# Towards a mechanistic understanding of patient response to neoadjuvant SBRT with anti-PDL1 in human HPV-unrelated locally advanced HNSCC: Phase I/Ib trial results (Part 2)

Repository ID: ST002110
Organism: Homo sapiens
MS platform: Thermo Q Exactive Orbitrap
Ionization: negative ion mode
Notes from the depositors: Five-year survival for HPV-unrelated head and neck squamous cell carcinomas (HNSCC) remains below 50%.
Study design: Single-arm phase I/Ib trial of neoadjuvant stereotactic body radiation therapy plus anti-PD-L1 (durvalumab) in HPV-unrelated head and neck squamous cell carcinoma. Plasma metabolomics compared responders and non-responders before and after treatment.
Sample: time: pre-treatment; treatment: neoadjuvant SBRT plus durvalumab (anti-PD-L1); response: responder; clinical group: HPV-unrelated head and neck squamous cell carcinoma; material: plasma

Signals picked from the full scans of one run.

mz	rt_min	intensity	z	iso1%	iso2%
111.038	4.22	7.0e3	-	-	-
114.988	4.22	6.8e3	-	-	-
125.059	4.22	6.5e3	-	-	-
256.865	4.24	7.9e3	-	-	-
144.029	4.24	6.5e3	-	-	-
253.217	4.24	6.4e3	-	-	-
220.913	4.24	6.4e3	-	-	-
106.048	4.28	7.3e3	-	-	-
111.038	4.28	6.4e3	-	-	-
365.003	4.28	6.2e3	-	-	-
281.248	4.28	6.0e3	-	-	-
100.924	4.28	5.9e3	-	-	-
171.076	4.28	5.3e3	-	-	-
107.011	4.28	8.0e3	-	-	-
184.954	4.28	7.3e3	-	-	-
130.058	4.28	6.2e3	-	-	-
200.903	4.28	5.0e3	-	-	-
152.034	4.28	4.7e3	-	-	-
116.070	4.29	8.1e3	-	-	-
123.008	4.29	6.6e3	-	-	-
83.012	4.29	6.6e3	-	-	-
125.928	4.29	5.9e3	-	-	-
111.044	4.30	5.6e3	-	-	-
129.018	4.32	1.2e4	-	-	-
200.858	4.32	6.3e3	-	-	-
130.956	4.32	7.2e3	-	-	-
104.010	4.32	5.7e3	-	-	-
129.044	4.32	5.6e3	-	-	-
190.061	4.32	5.2e3	-	-	-
89.034	4.33	6.6e3	-	-	-
142.974	4.33	5.5e3	-	-	-
96.976	4.34	2.9e4	-	-	-
131.045	4.34	1.3e4	-	-	-
177.859	4.34	8.8e3	-	-	-
174.933	4.34	7.0e3	-	-	-
166.025	4.34	6.8e3	-	-	-
184.072	4.34	6.3e3	-	-	-
169.122	4.34	5.7e3	-	-	-
239.077	4.34	5.3e3	-	-	-
114.988	4.34	5.1e3	-	-	-
272.860	4.34	4.9e3	-	-	-
163.025	4.35	5.4e3	-	-	-
93.020	4.35	5.5e3	-	-	-
130.086	4.36	6.3e3	-	-	-
79.016	4.36	6.2e3	-	-	-
145.097	4.36	6.0e3	-	-	-
148.014	4.38	6.3e3	-	-	-
143.035	4.39	8.3e3	-	-	-
89.034	4.39	6.0e3	-	-	-
254.865	4.39	5.4e3	-	-	-
256.846	4.39	5.1e3	-	-	-
114.935	4.39	4.5e3	-	-	-
128.009	4.39	6.4e3	-	-	-
158.071	4.39	6.0e3	-	-	-
125.023	4.39	5.2e3	-	-	-
86.006	4.39	5.2e3	-	-	-
152.034	4.40	4.9e3	-	-	-
139.039	4.41	5.6e3	-	-	-
121.059	4.42	5.9e3	-	-	-
119.043	4.42	5.5e3	-	-	-
136.897	4.44	1.3e4	-	-	-
184.985	4.44	8.3e3	-	-	-
294.831	4.44	7.3e3	-	-	-
174.860	4.44	6.8e3	-	-	-
173.056	4.44	6.7e3	-	-	-
178.858	4.44	6.2e3	-	-	-
76.957	4.44	5.9e3	-	-	-
198.905	4.44	5.4e3	-	-	-
111.038	4.44	5.3e3	-	-	-
92.013	4.44	5.0e3	-	-	-
201.077	4.44	4.9e3	-	-	-
166.025	4.44	4.8e3	-	-	-
377.005	4.44	5.2e3	-	-	-
131.035	4.45	2.2e4	-	-	-
168.077	4.45	5.9e3	-	-	-
110.071	4.45	5.0e3	-	-	-
184.954	4.47	5.3e3	-	-	-
125.928	4.47	5.2e3	-	-	-
209.067	4.48	4.6e3	-	-	-
123.008	4.49	5.7e3	-	-	-
264.836	4.49	5.5e3	-	-	-
171.076	4.49	5.2e3	-	-	-
178.962	4.49	5.2e3	-	-	-
102.008	4.49	5.1e3	-	-	-
118.941	4.49	5.1e3	-	-	-
83.049	4.49	4.1e3	-	-	-
110.974	4.50	8.6e3	-	-	-
107.037	4.50	5.3e3	-	-	-
154.013	4.50	3.9e3	-	-	-
131.045	4.51	1.1e4	-	-	-
154.935	4.51	5.9e3	-	-	-
210.848	4.51	5.7e3	-	-	-
187.888	4.51	5.5e3	-	-	-
176.935	4.51	5.4e3	-	-	-
111.038	4.51	5.1e3	-	-	-
140.070	4.51	5.1e3	-	-	-
145.024	4.51	5.0e3	-	-	-
285.942	4.51	4.9e3	-	-	-
242.825	4.51	4.8e3	-	-	-
109.022	4.53	5.7e3	-	-	-
